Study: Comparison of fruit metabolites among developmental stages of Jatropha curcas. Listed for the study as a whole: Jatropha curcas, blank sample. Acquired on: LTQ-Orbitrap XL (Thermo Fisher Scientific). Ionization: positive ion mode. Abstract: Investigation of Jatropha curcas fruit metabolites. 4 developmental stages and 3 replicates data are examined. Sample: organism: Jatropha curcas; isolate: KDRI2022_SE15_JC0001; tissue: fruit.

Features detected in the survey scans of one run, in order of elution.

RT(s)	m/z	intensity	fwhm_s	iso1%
1153	437.111	8.3e4	7	-
1154	1309.419	3.9e5	7	71
1154	583.202	2.8e5	9	29
1154	273.076	2.3e5	18	17
1154	401.123	2.2e5	10	21
1154	267.086	2.2e5	10	17
1154	897.239	1.9e5	10	49
1154	456.117	1.7e5	10	44
1154	454.171	1.3e5	12	33
1154	825.318	1.2e5	9	47
1154	674.186	1.1e5	9	80
1158	1073.241	7.5e5	7	50
1158	1090.267	2.7e5	9	51
1158	209.117	9.2e4	11	-
1158	903.219	8.8e4	7	-
1160	565.155	4.3e5	10	26
1160	797.047	2.6e5	9	39
1160	661.061	2.1e5	7	-
1160	441.081	1.6e5	7	26
1160	330.239	1.1e5	7	-
1160	287.149	9.6e4	10	-
1161	1389.227	2.3e5	12	67
1161	1103.179	2.1e5	5	59
1163	364.655	5.7e5	7	41
1163	1419.164	2.4e5	7	64
1163	163.075	1.8e5	9	-
1163	153.127	1.7e5	10	-
1163	360.071	1.4e5	7	-
1163	840.696	1.0e5	7	97
1163	344.134	8.8e4	9	-
1165	229.143	1.0e5	17	17
1165	131.049	9.4e4	9	-
1166	765.182	1.4e5	7	78
1170	783.091	1.4e5	17	-
1170	445.758	1.4e5	8	42
1170	309.097	1.4e5	12	-
1172	975.071	1.8e5	15	46
1172	537.048	1.5e5	14	47
1172	783.033	1.4e5	14	34
1172	524.521	1.3e5	14	51
1172	203.128	1.2e5	9	-
1172	991.045	9.4e4	15	44
1175	245.186	4.4e5	9	13
1175	343.102	1.7e5	9	21
1175	361.113	1.3e5	9	-
1177	227.164	3.5e5	10	15
1177	209.153	1.3e5	10	-
1178	1111.111	5.3e5	10	54
1178	639.082	1.8e5	10	26
1178	1133.092	8.1e4	10	58
1180	986.110	5.4e5	14	46
1180	1013.271	1.6e5	11	55
1180	307.092	9.8e4	7	-
1182	619.092	5.7e5	11	26
1182	432.280	1.4e5	9	-
1182	453.269	8.7e4	9	-
1184	1301.334	8.1e4	9	70
1186	325.139	4.0e5	9	15
1186	977.110	2.6e5	16	46
1186	225.076	2.0e5	7	-
1186	153.127	1.7e5	9	-
1186	281.138	1.2e5	9	44
1188	1129.121	4.6e5	7	49
1188	1189.180	9.3e4	12	59
1188	245.174	8.3e4	7	-
1189	559.155	3.7e5	14	34
1189	306.134	3.2e5	9	31
1189	867.213	2.3e5	9	64
1189	1155.100	8.2e4	9	50
1191	437.144	6.0e5	9	23
1191	301.092	3.0e5	7	13
1191	654.130	1.4e5	11	32
1191	507.113	1.2e5	7	-
1191	380.166	8.7e4	13	27
1193	452.197	3.6e5	8	42
1193	495.113	2.6e5	8	25
1194	1221.315	2.4e5	7	59
1194	587.138	1.8e5	15	23
1194	322.568	8.6e4	10	53
1196	193.143	1.2e5	27	-
1196	374.229	1.0e5	10	-
1196	584.128	9.6e4	8	50
1196	635.119	8.4e4	8	-
1196	424.070	8.3e4	10	-
1198	536.227	2.2e5	8	30
1198	565.110	1.4e5	10	-
1199	359.229	5.2e5	8	21
1199	1289.357	1.0e5	7	-
1201	327.107	1.7e5	8	-
1201	309.097	1.1e5	10	-
1201	1169.299	9.4e4	7	45
1201	292.212	8.0e4	12	-
1203	1152.138	7.2e5	10	55
1203	332.218	1.1e5	10	-
1203	274.201	9.1e4	17	-
1204	437.108	5.8e5	7	19
1204	951.074	4.3e5	15	47
1204	867.213	3.9e5	14	51
1204	622.177	2.6e5	10	33
1204	479.118	1.5e5	9	-
1204	1138.122	1.2e5	14	54
1206	587.329	1.7e5	12	31
1206	448.181	7.9e4	9	-
1208	465.103	2.2e5	7	24
1211	1155.277	1.9e5	13	68
1211	405.248	1.6e5	7	20
1211	1310.159	1.4e5	9	53
1211	1123.111	1.1e5	11	69
1211	1293.133	8.5e4	11	80
1211	387.128	8.2e4	9	-
1213	536.227	5.8e5	11	-
1213	558.254	1.8e5	7	-
1217	633.072	1.2e5	14	24
1217	316.223	1.1e5	9	-
1217	644.259	8.6e4	7	-
1217	377.228	7.9e4	12	-
1218	302.207	2.9e5	9	13
1218	969.084	1.6e5	11	53
1218	453.269	1.5e5	11	16
1218	476.306	1.3e5	9	15
1218	633.142	9.0e4	9	31
1218	819.089	8.5e4	18	-
1220	671.181	8.4e5	9	31
1220	509.129	8.0e4	7	-
1222	434.202	2.6e5	8	23
1222	737.171	1.3e5	9	36
1224	579.149	2.7e5	10	35
1224	834.098	1.1e5	17	37
1224	997.079	1.0e5	14	50
1225	536.227	6.6e5	9	23
1225	939.073	5.8e5	10	49
1225	975.094	3.3e5	9	45
1225	1127.105	2.1e5	12	61
1225	279.170	1.4e5	7	-
1225	601.118	9.3e4	9	26
1225	756.321	8.3e4	12	27
1225	818.914	8.2e4	50	-
1227	591.264	1.3e5	7	-
1227	644.312	1.3e5	9	-
1227	429.211	1.1e5	9	-
1227	339.107	9.6e4	9	-
1227	833.104	8.6e4	9	-
1229	389.217	6.5e5	10	22
1229	641.171	6.1e5	7	27
1229	209.153	2.1e5	8	-
1229	227.164	1.4e5	10	-
1229	479.118	9.1e4	7	-
1229	478.224	8.2e4	7	-
1230	263.149	2.8e5	8	17
1230	295.102	2.6e5	8	-
1230	417.173	1.5e5	8	-
1230	419.149	1.4e5	8	-
1230	395.191	1.3e5	8	18
1230	217.073	1.1e5	8	-
1230	558.254	8.3e4	8	-
1232	449.119	7.0e5	10	15
1232	449.091	5.1e5	12	21
1232	449.095	4.4e5	17	25
1232	257.138	2.7e5	10	12
1232	450.095	1.0e5	15	42
1232	360.213	9.5e4	8	-
1234	1345.311	3.4e5	10	68
1234	374.229	1.0e5	8	-
1234	326.011	8.5e4	8	-
1235	329.064	1.8e5	11	18
1235	897.209	1.8e5	11	47
1235	449.066	1.4e5	10	27
1235	449.153	1.2e5	11	-
1235	332.218	1.1e5	8	-
1235	426.189	1.1e5	10	-
1235	449.048	9.8e4	8	-
1235	449.164	8.6e4	11	-
1235	449.169	8.5e4	10	-
1235	328.008	8.0e4	6	-
1237	921.167	1.4e5	13	50
1237	449.138	1.4e5	13	24
1237	449.072	1.2e5	13	38
1237	383.065	1.0e5	16	39
1240	959.101	2.5e5	8	51
1240	264.544	1.3e5	10	21
1240	579.171	1.0e5	8	-
1240	471.089	9.8e4	18	23
1242	731.161	6.3e5	10	44
1242	1146.149	1.6e5	8	45
1242	567.171	1.5e5	12	31
1242	834.099	9.0e4	12	37
1242	397.169	7.9e4	7	39
1243	1122.127	3.1e5	13	65
1243	695.312	1.0e5	8	-
1245	970.116	1.4e5	13	43
1245	1155.101	1.2e5	12	44
1245	641.171	9.5e4	10	-
1247	434.202	2.5e5	8	16
1247	438.085	1.1e5	7	-
1247	818.412	1.0e5	22	-
1247	289.071	9.0e4	10	-
1249	565.155	2.7e5	12	25
1249	326.181	2.3e5	8	-
1249	619.093	1.3e5	8	25
1249	520.333	1.1e5	8	-
1249	309.154	9.7e4	8	-
1249	481.229	8.7e4	8	-
1250	283.081	9.4e4	8	-
1250	458.215	7.9e4	13	-
1252	334.222	1.1e5	15	21
1252	316.223	1.1e5	8	-
1254	111.117	4.6e5	6	10
1255	449.097	3.9e5	16	29
1255	449.137	2.1e5	10	-
1255	449.078	1.8e5	6	-
1255	449.075	1.2e5	11	-
1255	381.184	1.2e5	8	60
1257	1345.310	4.8e5	8	67
1257	129.127	4.0e5	10	8
1257	921.167	1.6e5	10	50
1258	506.129	5.3e5	11	27
1258	954.230	3.3e5	10	53
1258	449.086	1.5e5	8	-
1258	449.066	1.1e5	8	-
1258	449.151	1.0e5	8	-
1258	449.132	1.0e5	13	28
1260	336.108	3.2e5	11	18
1260	373.113	1.5e5	10	17
1260	197.081	1.4e5	8	-
1260	449.080	1.3e5	5	-
1260	355.102	9.9e4	8	-
1260	295.102	9.4e4	13	-
1260	390.139	8.1e4	10	-
1261	1417.186	4.5e5	11	75
1261	801.080	4.0e5	11	45
1261	789.115	1.3e5	10	42
1263	332.152	5.5e5	8	18
1263	279.170	2.2e5	16	13
1265	360.213	1.9e5	8	23
1265	481.097	1.3e5	10	21
1265	589.155	1.2e5	8	20
1268	1155.101	3.9e5	10	60
1268	1342.149	1.5e5	8	59
1268	815.093	1.0e5	10	36
1270	153.127	2.3e5	8	11
1270	406.207	1.9e5	7	15
1270	397.169	1.2e5	7	-
1270	502.300	1.1e5	10	38
1270	317.065	1.1e5	8	-
1271	787.229	8.1e5	8	42
1271	482.259	3.5e5	8	27
1271	465.233	2.3e5	8	26
1271	451.159	1.7e5	8	20
1271	333.191	1.3e5	8	-
1271	545.045	1.1e5	32	-
1273	579.170	2.0e5	8	31
1273	797.083	1.8e5	10	40
1275	209.117	1.5e5	13	-
1275	374.172	1.4e5	8	13
1276	1407.200	1.0e5	8	71
1276	500.261	9.2e4	12	-
1278	799.027	8.1e4	24	39
1280	506.129	6.9e5	9	26
1280	336.107	2.0e5	10	15
1280	318.097	1.8e5	9	19
1281	769.088	9.7e4	11	46
1283	357.227	3.4e5	9	16
1283	1007.040	8.2e4	36	-
1285	991.066	1.6e5	37	45
1285	553.263	1.2e5	9	52
1287	131.129	1.4e5	9	-
1289	202.089	2.2e5	12	10
1290	508.144	5.7e5	9	24
1290	473.107	4.7e5	9	28
1290	467.118	4.5e5	9	24
1290	252.086	4.1e5	9	13
1290	611.160	2.3e5	9	35
1290	321.060	2.0e5	17	15
1290	981.229	1.7e5	7	50
1290	1289.173	1.3e5	9	73
1290	1271.162	1.2e5	7	44
1290	147.042	9.2e4	10	-
1290	1476.222	9.0e4	11	67
1290	295.117	8.7e4	7	-
1290	147.044	8.5e4	9	-
1292	383.146	1.2e5	9	17
1294	487.242	4.8e5	7	41
1294	191.107	1.8e5	9	12
1294	410.220	8.6e4	10	-
1295	757.218	5.8e5	9	40
1295	597.181	5.7e5	9	29
1295	305.065	2.8e5	9	14
1295	289.070	2.1e5	9	13
1295	435.128	1.6e5	24	25
1295	482.259	1.6e5	10	22
1295	465.233	1.6e5	10	21
1295	153.127	1.4e5	12	-
1295	552.222	1.2e5	10	24
1295	897.220	9.0e4	7	110
1297	346.655	1.8e5	7	43
1297	419.097	1.4e5	9	-
1297	614.208	1.1e5	9	-
1299	625.176	7.2e5	8	31
1301	321.108	3.4e5	10	17
1301	882.215	2.1e5	7	78
1301	241.107	1.7e5	10	-
1301	443.097	1.6e5	9	24
1301	981.223	1.5e5	7	87
1301	317.065	1.1e5	8	-
1302	795.346	7.7e5	9	42
1302	785.083	2.6e5	10	40
1302	972.132	8.9e4	12	58
1304	369.118	4.9e5	9	16
1304	404.155	3.3e5	9	16
1304	857.250	1.8e5	9	50
1304	410.202	1.7e5	14	19
1304	336.192	1.0e5	9	-
1304	199.133	9.0e4	14	-
1304	318.181	8.2e4	9	-
1306	227.128	5.3e5	11	13
1308	541.281	1.3e5	14	-
1308	655.187	1.0e5	9	-
1308	366.202	9.8e4	9	-
1308	495.113	8.3e4	11	-
1310	209.117	3.4e5	12	11
1310	569.186	1.7e5	9	30
1310	783.068	1.5e5	22	-
1310	333.112	9.8e4	9	-
1310	171.565	9.2e4	9	-
1311	859.340	1.7e5	7	44
1311	263.149	9.2e4	11	-
1313	1189.324	2.5e5	7	64
1313	643.129	1.8e5	9	39
1313	420.222	1.4e5	7	-
1313	223.133	1.1e5	9	-
1313	660.155	8.3e4	9	-
1315	241.107	3.4e5	8	14
1315	521.129	2.3e5	8	22
1315	965.089	1.9e5	10	55
1315	223.096	1.7e5	8	-
1315	410.220	1.3e5	10	23
1315	426.233	1.1e5	10	-
1316	586.270	7.9e5	8	25
1316	389.180	7.9e5	7	17
1316	331.154	7.4e5	8	21
1316	829.330	5.4e5	7	52
1316	1027.272	4.5e5	8	45
1316	540.244	3.9e5	8	29
1316	219.102	3.5e5	8	11
1316	503.285	3.5e5	8	28
1316	263.222	2.7e5	8	-
1316	606.181	1.8e5	11	26
1316	1019.224	1.6e5	8	52
1316	479.154	1.6e5	10	28
1316	307.102	1.5e5	10	-
1316	289.092	1.2e5	13	-
1316	237.112	1.0e5	8	-
1318	533.259	7.9e5	8	29
1318	589.155	6.9e5	10	24
1318	429.212	3.8e5	10	26
1318	299.076	3.0e5	10	18
1318	955.323	2.8e5	6	46
1318	447.222	2.4e5	10	20
1318	285.169	2.4e5	10	18
1318	437.107	2.4e5	13	28
1318	594.269	1.9e5	16	31
1319	482.259	5.3e5	16	23
1319	865.219	4.0e5	8	40
1319	889.177	1.9e5	8	54
1319	1021.261	1.6e5	6	72
1319	174.055	1.5e5	11	-
1319	1297.325	1.4e5	8	65
1319	897.339	1.3e5	6	45
1319	433.089	1.0e5	23	-
1321	433.097	2.8e5	10	-
1321	619.165	1.3e5	8	30
1321	433.144	8.9e4	10	37
1321	433.149	8.5e4	11	-
1323	1373.232	7.8e5	8	66
1323	159.102	2.1e5	8	-
1323	287.149	8.6e4	8	-
1324	410.202	2.7e5	8	23
1324	375.165	2.5e5	8	18
1326	465.233	1.9e5	13	16
1326	445.302	1.4e5	7	24
1328	972.131	8.0e5	7	49
1328	343.102	1.0e5	10	-
1328	530.150	9.0e4	7	-
1331	1387.212	3.9e5	18	75
1333	433.123	4.8e5	11	23
1333	433.098	4.5e5	11	25
1333	433.086	1.8e5	10	-
1333	433.141	1.8e5	11	23
1333	433.133	1.6e5	23	-
1333	559.243	1.3e5	8	-
1333	887.201	1.0e5	10	52
1333	451.123	9.7e4	10	23
1334	313.069	2.1e5	10	15
1334	889.177	1.7e5	10	55
1334	256.547	1.3e5	15	29
1334	455.095	1.3e5	15	24
1334	367.071	1.1e5	13	-
1334	1321.284	8.2e4	8	89
1336	452.086	1.2e5	11	-
1336	433.064	9.6e4	11	-
